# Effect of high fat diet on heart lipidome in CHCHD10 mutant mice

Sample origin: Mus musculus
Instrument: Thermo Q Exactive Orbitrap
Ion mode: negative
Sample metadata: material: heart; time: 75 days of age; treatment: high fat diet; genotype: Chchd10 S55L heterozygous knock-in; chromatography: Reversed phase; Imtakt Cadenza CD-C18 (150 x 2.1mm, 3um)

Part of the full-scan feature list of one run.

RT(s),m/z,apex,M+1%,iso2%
9,231.932,6.3e5,-,-
109,606.075,8.3e6,21,6
109,558.065,2.0e6,18,-
109,665.070,1.6e6,19,8
109,784.151,7.1e5,33,7
110,586.097,2.8e6,19,3
110,694.103,2.7e6,-,-
110,565.049,1.2e6,20,-
110,485.102,1.2e6,15,15
110,333.060,9.5e5,12,-
110,695.083,8.9e5,-,-
110,518.070,7.7e5,-,-
110,540.054,6.9e5,19,-
110,533.106,6.2e5,21,-
112,346.056,1.7e7,10,1
112,347.040,1.5e7,10,2
112,245.043,8.0e6,7,-
112,306.077,3.6e6,11,-
112,337.078,2.1e6,12,-
112,362.051,1.1e6,11,-
112,330.047,9.4e5,-,-
112,323.029,8.3e5,-,-
113,302.101,1.3e6,-,-
113,414.044,1.1e6,11,-
113,549.168,9.0e5,22,-
113,309.113,8.1e5,9,-
114,242.080,1.4e6,7,-
114,369.022,1.2e6,11,-
114,430.018,7.7e5,-,-
115,228.052,2.3e6,10,-
115,384.996,1.5e6,12,9
115,213.050,1.1e6,-,-
115,344.033,7.0e5,-,-
116,377.086,9.4e5,14,31
116,298.114,6.9e5,-,-
117,292.059,2.4e6,8,-
117,308.033,1.8e6,8,8
117,277.059,1.7e6,-,-
117,259.982,9.1e5,-,-
117,275.956,8.7e5,-,-
117,214.024,8.1e5,11,-
117,509.027,8.0e5,23,-
117,510.011,7.4e5,-,-
119,286.978,1.1e7,4,12
119,271.004,8.3e6,4,10
119,293.033,2.1e6,7,12
119,433.975,1.5e6,-,-
119,449.949,1.4e6,-,-
119,293.043,1.4e6,-,-
119,309.017,1.3e6,9,-
119,215.033,1.1e6,-,-
119,596.947,1.0e6,-,-
119,558.990,9.9e5,-,-
119,466.124,9.7e5,17,-
119,357.089,9.5e5,-,-
119,207.969,9.4e5,-,-
119,330.999,8.2e5,-,-
119,612.921,7.0e5,-,-
119,507.908,6.7e5,-,-
119,418.001,6.6e5,-,-
119,346.973,6.5e5,-,-
119,580.973,6.1e5,-,-
119,523.882,6.0e5,-,-
120,267.074,2.6e7,10,1
120,249.022,3.1e6,4,13
120,392.089,2.9e6,11,-
120,381.067,2.0e6,-,-
120,430.044,1.7e6,15,18
120,471.071,1.2e6,16,-
120,472.055,1.2e6,14,-
120,303.050,1.2e6,11,30
120,335.061,9.6e5,11,-
120,351.035,9.2e5,-,-
120,537.008,9.2e5,-,-
120,574.964,9.0e5,-,-
120,414.071,8.7e5,17,-
120,347.113,6.0e5,-,-
121,368.077,4.9e6,11,5
121,380.083,4.7e6,13,-
121,357.055,4.4e6,13,2
121,302.066,3.1e6,11,30
121,279.039,2.1e6,10,33
121,391.105,1.9e6,14,-
121,243.062,1.7e6,11,-
122,312.095,4.1e6,13,-
122,305.013,2.2e6,7,-
122,226.997,1.8e6,7,32
122,514.285,1.2e6,35,-
122,316.035,8.0e5,9,-
122,298.024,6.2e5,12,-
122,266.090,6.2e5,19,-
123,287.002,7.7e5,-,-
124,356.122,2.5e6,12,2
124,333.094,1.5e6,-,-
124,281.052,1.4e6,-,-
124,263.041,1.1e6,11,-
126,218.104,1.3e6,11,-
126,251.995,7.7e5,-,-
127,217.012,1.2e6,6,22
130,323.099,6.0e5,14,-
162,329.234,6.5e5,19,3
197,437.241,1.2e6,22,4
197,410.222,7.5e5,24,31
198,374.245,3.3e6,22,3
198,420.251,1.9e6,25,3
236,265.148,7.6e5,14,5
267,619.290,5.9e6,32,7
271,311.169,1.3e6,18,4
297,507.274,7.9e5,26,6
301,612.332,2.7e6,35,7
312,325.185,1.8e6,19,5
314,524.279,7.2e6,29,6
314,588.331,6.5e6,34,7
321,564.331,1.7e7,30,6
322,632.319,1.0e6,31,7
322,581.321,7.2e5,29,8
326,500.279,6.2e6,27,4
327,552.274,8.7e5,29,6
333,476.278,3.3e6,26,4
334,564.331,1.1e7,30,6
334,632.319,8.3e5,34,8
335,526.295,6.7e5,31,-
340,339.200,1.7e6,21,4
341,590.347,7.7e5,35,6
342,614.347,6.2e5,32,7
345,509.289,1.6e6,26,4
346,643.320,6.9e5,34,8
347,483.273,1.5e6,25,5
353,526.295,1.1e6,30,6
357,540.331,2.6e6,27,6
366,566.346,6.8e6,29,7
366,634.334,6.2e5,36,6
370,540.331,4.3e7,28,6
370,608.318,2.7e6,31,8
370,557.321,1.7e6,29,7
370,592.303,7.1e5,-,-
371,480.310,1.9e6,29,5
371,1035.664,1.5e6,60,20
371,530.302,7.6e5,26,37
371,676.306,6.5e5,30,7
373,528.310,6.2e5,32,-
377,590.381,1.1e6,26,6
378,573.390,2.8e7,30,6
378,485.338,4.3e6,25,4
378,641.378,1.9e6,32,8
378,572.384,1.8e6,-,-
378,513.369,8.5e5,44,8
378,1101.782,6.8e5,61,18
379,566.346,6.8e6,31,6
382,452.278,9.1e6,24,4
382,520.266,8.2e5,26,6
385,619.319,7.3e5,29,-
391,485.338,3.4e7,26,4
391,553.325,2.3e6,31,6
391,484.332,2.2e6,-,-
391,971.683,1.4e6,48,12
391,570.316,9.6e5,28,6
391,993.665,7.0e5,48,18
391,621.313,6.9e5,25,7
392,964.639,6.3e5,46,17
393,478.294,8.6e6,25,4
393,546.282,6.4e5,28,-
395,524.336,1.1e6,25,5
396,599.320,1.8e7,30,7
396,667.308,9.6e5,33,7
401,524.300,1.9e6,28,5
401,698.287,7.4e5,41,8
402,459.294,2.7e6,31,4
405,390.269,8.1e5,22,4
407,621.335,8.3e5,50,14
414,436.284,4.3e6,24,4
424,462.300,1.8e6,27,5
430,568.363,2.1e6,31,6
448,568.362,8.1e7,30,6
448,1091.726,3.8e6,62,22
448,508.341,2.7e6,33,7
449,636.350,4.1e6,36,7
449,585.352,2.4e6,34,6
449,480.310,1.5e6,29,6
449,558.333,1.4e6,36,28
449,1159.713,1.3e6,63,19
449,620.334,8.3e5,-,-
452,704.337,8.8e5,-,-
456,485.069,1.1e6,24,13
467,480.310,4.1e7,26,5
467,548.297,3.4e6,25,6
467,961.627,2.1e6,51,18
467,983.609,1.2e6,53,16
468,565.288,1.4e6,25,6
468,616.285,9.2e5,32,8
484,623.351,6.1e5,31,6
504,303.233,6.5e5,24,3
510,464.315,3.0e6,27,4
528,499.365,1.2e6,34,6
535,525.380,7.8e5,33,7
558,465.304,1.1e7,31,4
558,533.292,1.1e6,36,5
559,550.283,1.0e6,32,4
685,817.504,8.3e5,52,13
688,923.508,7.8e5,51,15
715,793.504,8.4e5,53,13
737,769.504,3.8e6,47,13
752,830.500,7.9e5,55,15
784,819.520,8.7e5,47,14
797,1151.708,6.5e5,64,23
817,795.519,8.1e5,53,17
819,898.562,1.5e6,58,18
819,824.546,9.2e5,53,16
825,881.520,1.1e6,64,-
830,719.536,6.4e5,40,11
839,771.518,8.8e6,46,13
839,839.506,9.4e5,49,13
847,806.498,9.4e5,52,16
849,745.550,1.8e6,42,11
854,874.560,1.9e7,55,17
854,942.548,2.3e6,60,19
854,891.551,1.2e6,58,19
854,1010.535,6.4e5,55,22
854,864.532,6.0e5,56,41
857,832.514,1.2e6,-,-
863,857.519,1.4e7,53,16
863,925.506,1.2e6,52,16
863,824.545,9.6e5,57,16
867,810.508,8.8e5,51,15
871,883.534,1.5e7,53,16
871,951.522,1.3e6,54,18
873,760.492,1.5e6,49,17
873,821.534,8.5e5,51,14
876,774.529,1.4e6,46,14
884,782.498,8.8e5,51,16
887,833.519,5.3e6,46,14
890,800.545,2.1e6,52,15
891,918.548,2.7e6,50,17
891,867.550,1.5e6,43,12
891,840.532,7.2e5,56,34
893,850.560,2.7e7,52,16
893,986.535,7.3e5,47,15
894,808.514,1.4e6,49,15
896,859.534,7.1e6,49,14
902,876.576,1.7e6,54,16
902,824.545,1.3e6,50,-
903,786.508,1.7e7,49,13
904,854.495,1.8e6,52,17
904,769.503,7.0e5,46,-
905,871.485,6.3e5,45,-
907,733.550,2.0e6,46,11
907,790.502,9.9e5,49,21
915,736.492,1.7e6,44,13
918,962.535,7.4e5,46,-
919,826.561,5.2e7,52,45
919,894.548,3.5e6,52,34
919,843.550,2.0e6,47,15
919,816.532,9.6e5,-,-
923,859.534,1.4e6,-,-
930,745.502,1.7e7,44,13
932,763.561,1.5e6,44,12
932,813.490,1.2e6,48,13
932,718.482,6.0e5,35,-
933,885.550,1.4e6,50,16
933,1195.732,1.1e6,68,29
938,871.534,2.4e6,53,15
939,771.518,1.7e6,45,-
940,1247.723,6.2e5,62,27
942,1179.737,5.4e6,66,27
942,712.492,9.4e5,48,13
943,775.522,7.0e5,57,16
944,753.542,1.3e7,44,10
944,762.508,1.3e7,49,13
944,830.496,1.2e6,49,19
944,752.536,8.4e5,-,-
949,773.533,8.0e6,45,9
949,800.545,1.4e6,-,-
951,788.520,1.8e6,53,-
954,736.493,6.3e5,53,-
956,1205.752,8.9e5,67,31
957,918.548,3.7e6,-,-
957,867.550,1.9e6,56,31
957,790.537,8.9e5,55,19
957,920.555,8.4e5,32,9
959,850.560,1.0e8,51,17
960,840.532,1.2e6,52,42
962,1546.106,6.8e5,93,55
964,740.546,2.3e7,42,12
964,919.551,2.0e6,-,-
965,739.540,1.3e6,-,-
965,808.535,6.0e5,41,-
967,876.576,8.3e6,53,17
971,738.508,1.6e7,44,11
971,909.550,1.3e7,56,20
972,806.495,1.2e6,44,10
972,977.538,6.2e5,55,23
974,770.513,8.2e6,54,15
974,838.500,6.1e5,48,-
980,750.528,4.1e6,45,14
980,883.539,7.3e5,47,-
981,815.553,3.5e6,47,14
981,764.555,2.4e6,45,13
981,737.537,1.3e6,37,-
982,747.566,6.6e7,45,11
982,687.541,1.8e6,38,10
982,1450.132,1.4e6,99,44
986,1537.095,2.8e6,86,42
986,902.591,7.4e5,47,16
987,856.510,3.2e6,56,16
989,834.529,1.5e8,54,16
991,776.545,4.5e6,51,13
992,782.638,1.1e7,48,11
992,843.549,1.4e6,47,-
992,879.596,6.8e5,39,-
994,894.547,2.5e6,48,13
995,826.560,1.5e8,50,14
995,816.532,1.2e6,55,50
999,766.537,1.4e6,42,-
999,885.666,1.1e6,56,-
1001,885.620,2.1e6,58,-
1002,773.581,5.1e6,47,16
1002,221.390,1.4e6,-,-
1003,885.549,4.9e8,54,16
1003,852.576,3.8e7,53,16
1003,953.536,4.1e6,53,19
1003,221.641,5.9e5,-,-
1004,766.519,7.5e5,-,-
1005,1544.067,7.1e5,101,-
1007,762.508,1.3e8,48,13
1007,911.565,8.3e6,50,19
1007,1526.021,1.9e6,87,52
1007,830.496,1.9e6,48,-
1009,1570.082,8.0e5,129,-
1011,1552.036,1.8e6,100,44
1012,788.524,1.1e8,51,14
1012,746.513,2.5e6,-,-
1012,856.511,1.6e6,65,14
1012,1578.050,1.2e6,113,69
1012,760.514,6.1e5,45,-
1012,876.576,6.0e5,52,-
1013,1520.068,1.5e6,90,45
1015,1546.084,3.8e6,97,47
1017,834.566,1.6e7,55,14
1017,1560.121,8.1e6,92,51
1017,870.548,3.4e6,45,14
1017,792.532,2.6e6,38,28
1017,878.592,2.2e6,-,-
1017,819.551,1.6e6,54,25
1017,1592.125,7.8e5,99,-
1018,802.560,2.7e8,49,14
1018,720.497,8.3e5,-,-
1018,200.642,7.9e5,-,-
1019,742.538,2.6e6,58,13
1019,721.503,1.3e6,-,-
1019,1568.089,1.0e6,120,-
1020,861.549,4.9e7,50,15
1021,810.529,3.6e7,49,14
1021,1505.078,1.6e6,95,52
1022,747.518,7.5e7,44,11
1022,1586.136,3.1e6,91,50
1022,1496.042,6.8e5,-,-
1023,1594.107,7.2e5,116,47
1026,828.576,1.1e8,52,14
1026,836.543,1.1e7,52,15
1026,860.580,1.3e6,-,-
1026,1531.093,1.2e6,107,45
1026,768.554,1.1e6,47,-
1026,818.547,9.6e5,-,-
1029,814.539,2.3e6,43,12
1029,896.564,2.0e6,57,17
1029,845.567,1.1e6,42,-
1029,824.544,8.2e5,57,-
1029,815.506,7.2e5,46,-
1033,797.534,2.3e6,54,-
1034,749.581,5.8e6,43,11
1035,722.514,8.6e5,40,10
1036,806.496,1.9e6,47,-
1037,738.508,8.0e7,45,12
1037,836.581,7.4e6,50,14
1037,818.534,1.6e6,-,-
1037,1478.021,9.9e5,97,51
1038,786.529,2.6e7,48,-
1038,854.589,9.8e6,47,13
1042,852.576,2.5e7,55,-
1042,1504.037,1.9e6,81,40
1042,862.597,1.7e6,50,14
1042,1548.098,1.2e6,-,-
1042,744.563,9.1e5,41,-
1042,1572.100,8.6e5,99,101
1042,1522.084,8.0e5,100,41
1042,1552.051,7.0e5,98,66
1043,764.524,1.4e8,48,14
1043,832.511,2.7e6,54,-
1043,1530.052,2.6e6,99,57
1045,797.604,1.3e7,47,12
1045,911.565,5.0e6,50,19
1045,878.592,1.8e6,65,18
1045,1549.102,1.0e6,53,-
1045,796.598,8.6e5,-,-
1048,761.582,2.6e6,48,13
1049,887.565,7.8e7,53,16
1049,810.565,2.0e7,52,15
1049,790.537,5.3e6,56,16
1050,1223.763,1.9e6,63,29
1050,955.553,1.0e6,63,20
